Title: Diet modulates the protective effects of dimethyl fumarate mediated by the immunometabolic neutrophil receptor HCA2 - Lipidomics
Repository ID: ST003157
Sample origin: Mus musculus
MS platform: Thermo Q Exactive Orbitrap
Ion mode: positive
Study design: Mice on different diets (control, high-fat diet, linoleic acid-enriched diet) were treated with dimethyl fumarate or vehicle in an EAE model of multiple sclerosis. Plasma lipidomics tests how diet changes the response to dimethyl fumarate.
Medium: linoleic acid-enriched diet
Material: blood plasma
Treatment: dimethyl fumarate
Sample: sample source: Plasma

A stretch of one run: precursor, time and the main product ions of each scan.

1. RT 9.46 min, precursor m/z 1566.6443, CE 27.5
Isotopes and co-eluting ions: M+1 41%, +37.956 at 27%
808.583:2 807.572:3 806.567:3 781.560:3 780.552:2 748.498:3 747.505:2 722.483:2 721.482:2 625.510:2 624.508:6 623.501:6 599.491:3 598.490:6 597.487:6 198.090:3 184.074:100 146.982:12 125.000:3

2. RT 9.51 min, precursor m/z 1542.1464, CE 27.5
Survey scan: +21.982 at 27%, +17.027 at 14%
784.588:2 758.573:2 184.074:100 125.000:3

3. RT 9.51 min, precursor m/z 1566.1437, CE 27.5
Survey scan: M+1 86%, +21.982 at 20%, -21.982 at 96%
808.586:3 624.511:2 598.491:2 597.487:2 198.090:2 184.074:100 146.982:5 125.000:3

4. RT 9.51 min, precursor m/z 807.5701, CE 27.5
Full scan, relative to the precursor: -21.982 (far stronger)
807.564:3 748.504:5 624.507:34 623.507:5 602.523:10 185.077:11 184.074:100 147.985:4 146.982:68 95.086:2 91.952:3 86.097:22 81.070:2

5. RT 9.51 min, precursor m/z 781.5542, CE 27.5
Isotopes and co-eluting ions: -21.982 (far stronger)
781.551:5 722.487:9 598.491:48 597.485:7 576.508:18 575.505:4 184.074:60 147.985:5 146.982:100 95.086:4 91.954:6 91.948:3 87.100:4 86.097:34 85.102:3 81.070:3 71.073:2 57.070:2

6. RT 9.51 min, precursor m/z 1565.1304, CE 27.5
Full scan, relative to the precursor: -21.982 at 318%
807.572:11 806.571:10 781.551:9 780.551:12 748.506:8 747.499:11 722.481:9 721.483:15 682.563:2 624.504:15 623.504:27 602.528:3 601.519:7 598.492:15 597.488:30 593.535:2 576.509:5 575.506:7 465.243:2 198.090:7 186.078:4 185.078:13 184.074:100 146.982:36 125.000:3

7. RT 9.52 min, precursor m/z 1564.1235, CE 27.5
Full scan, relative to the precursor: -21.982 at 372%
806.570:9 780.554:11 747.497:9 721.481:9 624.508:2 623.503:20 601.516:6 597.487:23 575.508:5 198.089:5 186.078:2 185.078:9 184.074:100 146.982:21 125.000:3

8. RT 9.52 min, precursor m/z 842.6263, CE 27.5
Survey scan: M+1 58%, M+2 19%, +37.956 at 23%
184.074:100 91.952:3 86.097:4

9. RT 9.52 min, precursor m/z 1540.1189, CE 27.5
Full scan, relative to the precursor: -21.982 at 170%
598.494:3 198.089:3 186.079:4 185.078:11 184.074:100 146.982:3 125.000:3

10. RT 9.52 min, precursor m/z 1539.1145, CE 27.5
597.486:3 198.089:2 185.078:10 184.074:100 146.982:4 125.000:4

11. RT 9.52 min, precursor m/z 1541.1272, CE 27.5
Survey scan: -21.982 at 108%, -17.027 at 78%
592.531:2 198.090:3 186.079:2 185.078:9 184.074:100 146.982:5 125.001:4

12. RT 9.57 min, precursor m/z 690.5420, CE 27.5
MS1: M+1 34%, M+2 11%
184.074:100 91.954:3 86.097:3

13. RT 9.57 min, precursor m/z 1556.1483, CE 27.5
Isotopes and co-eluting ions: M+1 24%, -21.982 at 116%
1299.587:2 775.602:3 746.931:2 716.535:3 694.561:2 592.532:3 198.089:2 185.077:10 184.074:100 146.982:4 125.000:4

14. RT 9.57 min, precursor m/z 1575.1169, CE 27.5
647.505:5 623.506:6 592.535:4 308.112:2 297.566:2 267.990:2 185.078:5 184.074:100 146.982:9 125.000:2

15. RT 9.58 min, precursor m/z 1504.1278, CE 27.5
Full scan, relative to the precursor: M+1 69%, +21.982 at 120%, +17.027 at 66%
1349.659:2 789.962:3 184.074:100 125.001:3

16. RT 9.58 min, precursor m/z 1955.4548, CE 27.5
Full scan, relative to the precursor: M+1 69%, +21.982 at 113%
1429.819:4 1426.485:4 1217.240:4 747.499:5 623.501:6 277.988:3 264.603:2 236.158:2 233.018:3 201.580:2 198.089:5 185.077:8 184.074:100 162.074:2 146.982:8

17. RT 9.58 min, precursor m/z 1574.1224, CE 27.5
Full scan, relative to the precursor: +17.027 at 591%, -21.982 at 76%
1140.656:3 836.078:3 830.574:3 808.591:3 623.505:3 592.528:3 388.380:2 280.767:2 279.846:2 270.636:2 198.089:4 186.078:3 185.076:7 184.074:100 146.982:7 125.000:4

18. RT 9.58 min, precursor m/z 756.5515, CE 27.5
187.082:3 186.078:28 185.077:35 184.074:100 86.097:4

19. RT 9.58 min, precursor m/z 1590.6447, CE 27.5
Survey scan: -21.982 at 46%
806.577:5 747.498:7 649.515:2 648.506:2 647.506:3 623.503:15 601.523:2 198.089:3 185.077:3 184.074:100 146.982:8 125.000:3

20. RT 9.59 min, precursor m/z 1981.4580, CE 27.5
808.592:5 807.563:4 806.574:6 772.503:4 771.492:5 647.503:5 624.510:7 623.502:8 601.535:3 475.178:3 263.919:3 241.340:2 198.089:7 185.078:3 184.098:3 184.074:100 154.821:2 146.982:9

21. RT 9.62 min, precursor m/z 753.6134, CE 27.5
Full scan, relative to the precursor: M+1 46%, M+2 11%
184.074:100 86.097:4

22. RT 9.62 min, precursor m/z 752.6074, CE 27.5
184.074:100 86.097:4

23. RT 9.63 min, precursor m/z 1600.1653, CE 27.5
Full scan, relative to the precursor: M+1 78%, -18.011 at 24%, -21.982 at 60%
808.583:2 792.593:2 184.074:100 125.000:4

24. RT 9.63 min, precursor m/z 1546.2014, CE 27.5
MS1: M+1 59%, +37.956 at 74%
186.078:3 185.078:9 184.074:100 125.000:2

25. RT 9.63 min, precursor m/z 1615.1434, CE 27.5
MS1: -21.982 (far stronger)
952.064:4 830.583:5 807.562:4 771.499:6 648.509:8 647.505:15 644.798:3 641.612:4 624.511:6 623.503:10 601.514:4 446.716:3 313.549:3 305.131:3 289.381:3 288.132:3 227.166:3 198.089:5 184.074:100 146.982:10

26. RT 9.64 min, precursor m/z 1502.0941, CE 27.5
186.079:5 185.078:13 184.074:100 125.000:4

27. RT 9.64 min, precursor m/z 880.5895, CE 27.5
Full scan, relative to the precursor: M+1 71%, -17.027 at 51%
698.699:24 604.768:22 330.210:23 299.848:20 279.253:22 129.824:18 91.955:57 91.949:100 89.060:22

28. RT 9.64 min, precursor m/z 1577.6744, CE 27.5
185.078:7 184.074:100 125.000:3

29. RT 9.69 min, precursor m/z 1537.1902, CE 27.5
784.589:2 753.619:2 184.074:100 125.000:3

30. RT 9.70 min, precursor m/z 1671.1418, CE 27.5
185.078:5 184.074:100 125.000:4

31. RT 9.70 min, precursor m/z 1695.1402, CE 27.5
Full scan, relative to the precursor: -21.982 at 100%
808.586:4 184.074:100 125.000:4

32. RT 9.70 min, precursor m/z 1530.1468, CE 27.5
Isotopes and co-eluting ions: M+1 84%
784.590:2 184.074:100 125.000:3

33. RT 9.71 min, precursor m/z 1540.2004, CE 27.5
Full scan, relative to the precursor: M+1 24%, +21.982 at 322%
186.079:5 185.077:14 184.074:100 125.000:3

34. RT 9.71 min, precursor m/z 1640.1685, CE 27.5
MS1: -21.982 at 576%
753.613:4 184.074:100 125.000:3

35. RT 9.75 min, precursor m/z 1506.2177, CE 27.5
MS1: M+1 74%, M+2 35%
753.619:3 185.077:2 184.074:100 125.000:2

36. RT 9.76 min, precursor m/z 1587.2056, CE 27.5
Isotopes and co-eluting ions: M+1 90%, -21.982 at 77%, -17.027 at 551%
834.613:2 753.605:3 184.074:100 125.000:2

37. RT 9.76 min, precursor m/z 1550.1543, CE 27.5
185.077:6 184.074:100 125.000:3

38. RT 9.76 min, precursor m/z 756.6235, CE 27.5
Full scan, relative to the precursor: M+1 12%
187.082:3 186.078:22 185.078:29 184.074:100 86.097:4

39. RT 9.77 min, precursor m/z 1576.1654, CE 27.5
185.077:3 184.074:100 125.000:3

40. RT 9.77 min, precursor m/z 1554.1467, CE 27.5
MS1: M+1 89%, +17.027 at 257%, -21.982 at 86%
185.077:3 184.074:100 125.000:2
